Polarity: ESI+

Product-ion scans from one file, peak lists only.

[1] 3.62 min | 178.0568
m/z	Rel. Int.
178.0568	999

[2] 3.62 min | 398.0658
m/z	Rel. Int.
398.0658	999

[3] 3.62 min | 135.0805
m/z	Rel. Int.
135.0805	999

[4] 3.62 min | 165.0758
m/z	Rel. Int.
163.0753	254
165.0757	999

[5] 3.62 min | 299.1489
m/z	Rel. Int.
299.1489	999

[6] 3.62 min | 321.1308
m/z	Rel. Int.
321.1308	999

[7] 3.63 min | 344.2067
m/z	Rel. Int.
344.2067	999

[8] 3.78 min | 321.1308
m/z	Rel. Int.
321.1308	999

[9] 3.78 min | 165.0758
m/z	Rel. Int.
163.0754	859
165.0758	999

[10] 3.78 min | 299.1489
m/z	Rel. Int.
299.1489	999

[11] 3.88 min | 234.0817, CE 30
m/z	Rel. Int.
55.9351	34
61.9249	27
116.0708	71
141.1435	34
214.2147	29
227.8826	42
234.0817	999

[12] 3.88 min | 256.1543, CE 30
m/z	Rel. Int.
62.9248	876
63.0003	860
72.9323	997
74.8929	928
116.9239	864
117.0883	871
121.0517	867
130.0116	865
194.9434	857
209.2048	999
235.9707	951
243.0386	919
243.0991	932
250.8852	910

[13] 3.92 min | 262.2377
m/z	Rel. Int.
262.2377	999

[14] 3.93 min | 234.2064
m/z	Rel. Int.
234.2064	999

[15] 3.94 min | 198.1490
m/z	Rel. Int.
198.1489	999

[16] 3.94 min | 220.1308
m/z	Rel. Int.
220.1308	999

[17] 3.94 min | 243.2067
m/z	Rel. Int.
243.2067	999

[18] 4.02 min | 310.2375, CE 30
m/z	Rel. Int.
81.0705	427
95.0860	672
105.0702	513
131.0856	799
133.1012	514
145.1010	482
159.1166	481
239.1805	446
257.1897	999
274.2161	563
275.2005	845
292.2266	928
293.2120	373
310.2374	612

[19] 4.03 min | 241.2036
m/z	Rel. Int.
241.2036	999

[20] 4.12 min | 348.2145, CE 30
m/z	Rel. Int.
76.0729	31
114.9563	26
116.1572	27
135.8920	24
160.0148	30
179.8220	27
330.2036	51
348.2142	999

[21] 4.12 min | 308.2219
m/z	Rel. Int.
308.2219	999

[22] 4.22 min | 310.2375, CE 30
m/z	Rel. Int.
72.8880	364
82.8695	286
90.9846	267
114.8874	287
185.8416	260
209.9867	284
262.0572	296
275.2001	999
292.2267	595
310.2364	505

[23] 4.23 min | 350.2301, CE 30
m/z	Rel. Int.
55.0147	52
55.9793	46
261.9363	56
350.2303	999

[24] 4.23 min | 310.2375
m/z	Rel. Int.
310.2375	999

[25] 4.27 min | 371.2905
m/z	Rel. Int.
371.2905	999

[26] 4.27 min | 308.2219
m/z	Rel. Int.
308.2219	999

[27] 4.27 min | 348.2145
m/z	Rel. Int.
348.2145	999

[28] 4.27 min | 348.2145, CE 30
m/z	Rel. Int.
68.9633	11
87.0522	11
116.9540	11
130.0450	11
134.9905	11
209.2038	12
215.9644	10
240.2977	10
248.9643	11
304.1029	10
304.8235	10
330.2035	26
342.3815	10
348.2142	999

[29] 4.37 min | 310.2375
m/z	Rel. Int.
310.2375	999

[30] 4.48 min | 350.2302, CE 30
m/z	Rel. Int.
67.0324	33
68.9677	36
92.9957	30
113.0599	37
120.9912	30
143.0165	31
223.2247	35
224.1271	33
257.1786	30
258.7234	33
274.0039	35
275.8821	31
278.3477	30
350.2299	999

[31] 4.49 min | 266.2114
m/z	Rel. Int.
266.2114	999

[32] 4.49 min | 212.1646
m/z	Rel. Int.
212.1646	999

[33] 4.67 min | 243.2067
m/z	Rel. Int.
243.2067	999

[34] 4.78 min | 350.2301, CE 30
m/z	Rel. Int.
52.0351	57
71.0071	63
86.9350	61
103.8467	57
125.9717	70
127.9505	69
157.8435	66
166.9299	64
171.1205	68
218.8614	62
326.8781	65
350.2299	999

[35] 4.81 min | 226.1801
m/z	Rel. Int.
226.1801	999

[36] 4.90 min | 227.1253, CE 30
m/z	Rel. Int.
72.9970	84
90.9771	106
111.0837	78
141.8409	77
165.9680	88
169.1772	78
173.9718	84
177.8246	82
187.2282	79
193.9108	104
203.9384	125
211.9220	90
221.9052	207
227.1253	999

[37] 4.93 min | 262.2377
m/z	Rel. Int.
262.2377	999

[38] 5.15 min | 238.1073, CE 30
m/z	Rel. Int.
57.9355	42
74.0012	43
157.8128	40
178.0498	173
210.0761	999
214.9228	67
238.1072	777

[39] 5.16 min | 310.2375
m/z	Rel. Int.
310.2375	999

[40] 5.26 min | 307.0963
m/z	Rel. Int.
307.0963	999

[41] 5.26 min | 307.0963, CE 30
m/z	Rel. Int.
57.9355	41
121.0285	999
213.0545	366
255.8808	135
273.8913	43
283.8757	83
307.0961	974

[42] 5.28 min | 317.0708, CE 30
m/z	Rel. Int.
55.9351	999
73.9685	156
201.9926	198
215.2707	167
252.0443	191
275.8727	196
276.0446	321
294.0546	412
312.0646	267

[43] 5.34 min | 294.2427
m/z	Rel. Int.
294.2427	999

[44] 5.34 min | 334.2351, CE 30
m/z	Rel. Int.
78.0487	34
99.9292	34
113.0445	34
134.9802	32
154.2035	33
156.0255	39
204.1072	40
257.0674	34
272.7642	34
282.1297	33
298.7619	34
316.2234	34
323.7162	32
334.2348	999

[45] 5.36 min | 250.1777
m/z	Rel. Int.
250.1777	999

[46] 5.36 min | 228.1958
m/z	Rel. Int.
228.1958	999

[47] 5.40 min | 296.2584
m/z	Rel. Int.
296.2584	999

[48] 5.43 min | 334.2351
m/z	Rel. Int.
334.2351	999

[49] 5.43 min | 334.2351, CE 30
m/z	Rel. Int.
134.9738	10
144.0750	10
176.0067	10
209.2006	11
212.0508	10
239.7714	10
257.0505	10
261.9913	10
275.7766	10
304.8126	10
310.8664	11
316.2231	19
316.2243	38
334.2348	999

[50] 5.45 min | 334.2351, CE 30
m/z	Rel. Int.
53.0547	21
68.9851	20
147.0059	21
197.1101	21
209.2050	33
217.1263	21
253.9882	21
258.0713	22
275.8659	21
293.2863	21
301.8297	20
316.2241	27
331.2815	21
334.2349	999

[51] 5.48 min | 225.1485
m/z	Rel. Int.
225.1485	999

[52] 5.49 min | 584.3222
m/z	Rel. Int.
584.3222	999

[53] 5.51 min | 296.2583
m/z	Rel. Int.
296.2583	999

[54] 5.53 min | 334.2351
m/z	Rel. Int.
334.2351	999

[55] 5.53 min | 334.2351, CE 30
m/z	Rel. Int.
62.9149	23
107.8444	24
140.0544	23
193.0600	22
207.9006	23
209.2041	37
209.2061	31
209.7953	23
311.8531	24
316.2242	52
316.2260	26
322.3109	24
331.8338	24
334.2348	999

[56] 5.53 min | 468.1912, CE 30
m/z	Rel. Int.
117.0102	246
119.9272	238
154.9235	245
157.0146	233
165.0307	244
175.0155	390
205.8624	240
209.2064	459
231.0771	247
267.2426	233
277.0600	254
331.1295	302
395.1014	962
451.1641	999

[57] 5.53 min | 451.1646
m/z	Rel. Int.
451.1646	999

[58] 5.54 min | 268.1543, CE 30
m/z	Rel. Int.
59.9309	541
88.8984	380
118.9191	362
129.9892	376
180.1431	371
209.2039	769
220.8837	688
220.8850	511
220.9474	408
227.9991	366
248.8792	484
257.8762	802
260.7432	384
268.1540	999

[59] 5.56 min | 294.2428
m/z	Rel. Int.
294.2428	999

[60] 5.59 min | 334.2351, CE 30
m/z	Rel. Int.
80.0655	36
82.1187	36
101.8524	37
119.8609	38
130.0928	36
156.8603	41
203.0011	36
212.2674	36
224.1255	70
263.9102	38
273.8766	40
313.2021	38
329.1299	38
334.2347	999

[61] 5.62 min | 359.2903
m/z	Rel. Int.
359.2903	999

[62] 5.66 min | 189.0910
m/z	Rel. Int.
189.0910	999

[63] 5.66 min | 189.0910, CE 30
m/z	Rel. Int.
90.0178	11
96.9051	7
105.0702	10
118.9494	8
119.1404	7
120.9650	12
121.9727	8
133.1019	7
134.1446	7
136.9598	13
137.9674	8
144.8326	7
152.0061	7
189.0909	999

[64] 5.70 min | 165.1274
m/z	Rel. Int.
163.1329	162
165.1275	999

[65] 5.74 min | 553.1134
m/z	Rel. Int.
553.1133	999

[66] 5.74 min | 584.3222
m/z	Rel. Int.
584.3221	999

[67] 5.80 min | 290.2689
m/z	Rel. Int.
290.2689	999

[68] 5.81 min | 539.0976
m/z	Rel. Int.
539.0977	999

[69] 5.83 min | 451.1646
m/z	Rel. Int.
451.1646	999

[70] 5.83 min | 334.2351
m/z	Rel. Int.
334.2351	999

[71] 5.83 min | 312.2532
m/z	Rel. Int.
312.2532	999

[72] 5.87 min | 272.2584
m/z	Rel. Int.
272.2584	999

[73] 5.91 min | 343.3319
m/z	Rel. Int.
343.3319	999

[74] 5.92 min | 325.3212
m/z	Rel. Int.
325.3213	999

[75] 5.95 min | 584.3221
m/z	Rel. Int.
584.3221	999

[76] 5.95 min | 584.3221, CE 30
m/z	Rel. Int.
120.9227	65
151.0386	87
234.8097	65
248.2373	203
266.2476	117
275.8464	74
278.2479	163
398.2689	319
416.2790	220
443.4401	66
464.6682	62
566.3101	105
567.9218	66
584.3223	999

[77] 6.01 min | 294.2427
m/z	Rel. Int.
294.2427	999

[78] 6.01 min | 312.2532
m/z	Rel. Int.
312.2532	999

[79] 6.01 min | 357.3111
m/z	Rel. Int.
357.3111	999

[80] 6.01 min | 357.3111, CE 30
m/z	Rel. Int.
57.0706	149
61.0020	97
90.8892	94
143.0112	94
147.8400	99
179.1428	325
251.0805	109
270.2805	102
277.2158	452
294.2426	999
294.2595	128
295.2261	235
297.9689	100
311.2520	103

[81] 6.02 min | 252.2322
m/z	Rel. Int.
252.2322	999

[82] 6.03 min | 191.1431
m/z	Rel. Int.
191.1431	999

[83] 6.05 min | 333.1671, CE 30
m/z	Rel. Int.
58.0396	31
68.9662	33
98.9846	32
147.1155	31
171.1989	32
173.0756	32
225.2647	33
275.8670	36
275.8741	36
277.1046	35
284.1744	32
286.8521	35
315.9842	32
333.1669	999

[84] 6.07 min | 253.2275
m/z	Rel. Int.
253.2275	999

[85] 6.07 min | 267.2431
m/z	Rel. Int.
267.2431	999

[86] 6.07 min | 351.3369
m/z	Rel. Int.
351.3369	999

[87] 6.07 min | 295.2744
m/z	Rel. Int.
295.2744	999

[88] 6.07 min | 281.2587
m/z	Rel. Int.
281.2587	999

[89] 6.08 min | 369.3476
m/z	Rel. Int.
369.3476	999

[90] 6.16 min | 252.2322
m/z	Rel. Int.
252.2322	999

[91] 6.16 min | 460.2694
m/z	Rel. Int.
460.2693	999
